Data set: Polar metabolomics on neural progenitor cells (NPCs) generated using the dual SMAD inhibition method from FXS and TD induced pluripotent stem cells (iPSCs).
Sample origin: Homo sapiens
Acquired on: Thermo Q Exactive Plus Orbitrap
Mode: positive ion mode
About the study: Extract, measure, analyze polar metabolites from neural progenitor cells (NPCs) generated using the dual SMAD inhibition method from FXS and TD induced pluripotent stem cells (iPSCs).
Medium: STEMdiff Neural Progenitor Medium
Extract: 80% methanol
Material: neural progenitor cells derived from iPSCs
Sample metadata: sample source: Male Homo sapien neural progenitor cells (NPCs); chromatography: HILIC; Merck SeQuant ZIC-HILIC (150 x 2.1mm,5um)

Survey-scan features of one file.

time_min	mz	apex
5.45	488.189	2.6e5
5.45	451.197	2.6e5
5.45	753.255	2.5e5
5.48	220.100	5.4e5
5.48	726.287	3.3e5
5.52	242.098	5.4e5
5.52	107.061	3.1e5
5.55	137.046	6.1e5
5.55	481.194	5.8e5
5.55	74.060	4.5e5
5.55	81.976	3.7e5
5.57	221.095	5.9e5
5.57	472.174	4.4e5
5.57	297.158	4.3e5
5.57	70.065	2.6e5
5.59	238.209	4.2e5
5.59	753.255	4.0e5
5.59	79.589	2.2e5
5.62	79.478	6.7e5
5.62	726.287	3.7e5
5.62	126.066	3.4e5
5.62	79.477	3.4e5
5.64	187.126	4.1e5
5.64	977.380	3.9e5
5.69	286.159	5.4e5
5.69	125.082	3.4e5
5.74	239.222	6.8e5
5.74	173.128	1.6e5
5.76	607.238	5.9e5
5.76	74.061	5.7e5
5.76	297.158	2.8e5
5.76	81.919	1.9e5
5.78	102.055	3.5e5
5.78	760.584	2.1e5
5.78	311.164	2.1e5
5.81	81.920	2.1e5
5.81	132.089	1.7e5
5.81	137.046	1.6e5
5.83	451.197	2.2e5
5.83	302.102	2.0e5
